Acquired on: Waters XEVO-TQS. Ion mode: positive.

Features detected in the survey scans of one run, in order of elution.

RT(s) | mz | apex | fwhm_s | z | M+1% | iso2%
134 | 358.569 | 6.9e6 | 57 | - | - | -
134 | 288.803 | 6.9e6 | 44 | - | - | -
134 | 402.092 | 6.9e6 | 32 | - | - | -
134 | 138.775 | 6.9e6 | 25 | - | - | -
134 | 385.515 | 6.9e6 | 38 | - | - | -
134 | 434.927 | 6.9e6 | 41 | - | - | -
134 | 280.738 | 6.8e6 | 28 | - | - | -
134 | 246.816 | 6.8e6 | 54 | - | - | -
134 | 288.739 | 6.7e6 | 32 | - | - | -
134 | 302.692 | 6.7e6 | 19 | - | - | -
134 | 287.075 | 6.7e6 | 35 | - | - | -
134 | 302.756 | 6.7e6 | 28 | - | - | -
134 | 363.753 | 6.7e6 | 57 | - | - | -
134 | 329.702 | 6.7e6 | 25 | - | - | -
134 | 302.820 | 6.7e6 | 51 | - | - | -
134 | 401.708 | 6.7e6 | 70 | - | - | -
134 | 384.875 | 6.6e6 | 57 | - | - | -
134 | 434.799 | 6.6e6 | 47 | - | - | -
134 | 401.516 | 6.6e6 | 41 | - | - | -
134 | 264.609 | 6.6e6 | 13 | - | - | -
134 | 363.945 | 6.5e6 | 54 | - | - | -
134 | 246.880 | 6.4e6 | 60 | - | - | -
134 | 416.877 | 6.4e6 | 38 | - | - | -
134 | 139.095 | 6.4e6 | 57 | - | - | -
134 | 417.005 | 6.3e6 | 22 | - | - | -
134 | 330.534 | 6.3e6 | 38 | - | - | -
134 | 286.627 | 6.3e6 | 22 | - | - | -
134 | 138.903 | 6.3e6 | 66 | - | - | -
134 | 288.995 | 6.2e6 | 25 | - | - | -
134 | 242.847 | 6.2e6 | 35 | - | - | -
134 | 184.923 | 6.2e6 | 51 | - | - | -
134 | 343.911 | 6.2e6 | 22 | - | - | -
134 | 329.830 | 6.2e6 | 28 | - | - | -
134 | 199.196 | 6.2e6 | 60 | - | - | -
134 | 363.625 | 6.1e6 | 44 | - | - | -
134 | 289.827 | 6.1e6 | 25 | - | - | -
134 | 264.673 | 6.1e6 | 25 | - | - | -
134 | 434.991 | 6.0e6 | 60 | - | - | -
134 | 347.048 | 6.0e6 | 54 | - | - | -
134 | 185.051 | 6.0e6 | 38 | - | - | -
134 | 434.863 | 5.9e6 | 60 | - | - | -
134 | 287.779 | 5.9e6 | 16 | - | - | -
134 | 346.856 | 5.9e6 | 25 | - | - | -
134 | 198.812 | 5.8e6 | 57 | - | - | -
134 | 290.083 | 5.7e6 | 60 | - | - | -
134 | 261.153 | 5.7e6 | 28 | - | - | -
134 | 385.451 | 5.7e6 | 32 | - | - | -
134 | 260.705 | 5.6e6 | 38 | - | - | -
134 | 125.014 | 5.6e6 | 32 | - | - | -
134 | 231.007 | 5.6e6 | 51 | - | - | -
134 | 185.115 | 5.6e6 | 47 | - | - | -
134 | 289.123 | 5.6e6 | 28 | - | - | -
134 | 288.099 | 5.5e6 | 25 | - | - | -
134 | 301.924 | 5.4e6 | 28 | - | - | -
134 | 301.988 | 5.4e6 | 28 | - | - | -
134 | 260.769 | 5.3e6 | 38 | - | - | -
134 | 124.822 | 5.3e6 | 35 | - | - | -
134 | 157.529 | 5.3e6 | 16 | - | - | -
134 | 184.987 | 5.3e6 | 51 | - | - | -
134 | 301.860 | 5.1e6 | 44 | - | - | -
134 | 386.987 | 5.1e6 | 22 | - | - | -
134 | 346.728 | 5.0e6 | 35 | - | - | -
134 | 386.923 | 4.9e6 | 35 | - | - | -
137 | 330.790 | 7.8e6 | 47 | - | - | -
137 | 281.122 | 7.8e6 | 38 | - | - | -
137 | 281.187 | 7.7e6 | 32 | - | - | -
137 | 402.156 | 7.7e6 | 38 | - | - | -
137 | 280.995 | 7.7e6 | 38 | - | - | -
137 | 401.644 | 7.6e6 | 44 | - | - | -
137 | 264.737 | 7.6e6 | 25 | - | - | -
137 | 386.219 | 7.6e6 | 38 | - | - | -
137 | 138.711 | 7.5e6 | 22 | - | - | -
137 | 280.610 | 7.5e6 | 19 | - | - | -
137 | 265.185 | 7.5e6 | 35 | - | - | -
137 | 288.035 | 7.4e6 | 38 | - | - | -
137 | 386.155 | 7.3e6 | 44 | - | - | -
137 | 199.068 | 7.2e6 | 44 | - | - | -
137 | 281.250 | 7.2e6 | 13 | - | - | -
137 | 125.078 | 7.2e6 | 13 | - | - | -
137 | 375.018 | 7.1e6 | 57 | - | - | -
137 | 385.579 | 7.0e6 | 47 | - | - | -
137 | 401.580 | 6.9e6 | 19 | - | - | -
137 | 280.546 | 6.8e6 | 22 | - | - | -
137 | 374.698 | 6.8e6 | 32 | - | - | -
137 | 289.763 | 6.7e6 | 57 | - | - | -
137 | 261.025 | 6.7e6 | 41 | - | - | -
137 | 287.139 | 6.7e6 | 41 | - | - | -
137 | 384.939 | 6.6e6 | 28 | - | - | -
137 | 302.948 | 6.5e6 | 32 | - | - | -
137 | 289.059 | 6.5e6 | 19 | - | - | -
137 | 280.674 | 6.4e6 | 28 | - | - | -
137 | 124.950 | 6.4e6 | 28 | - | - | -
137 | 287.971 | 6.4e6 | 32 | - | - | -
137 | 199.004 | 6.3e6 | 57 | - | - | -
137 | 122.390 | 6.1e6 | 51 | - | - | -
137 | 230.750 | 6.1e6 | 60 | - | - | -
137 | 260.897 | 6.1e6 | 32 | - | - | -
137 | 351.848 | 6.1e6 | 13 | - | - | -
137 | 374.570 | 6.0e6 | 25 | - | - | -
137 | 287.651 | 6.0e6 | 25 | - | - | -
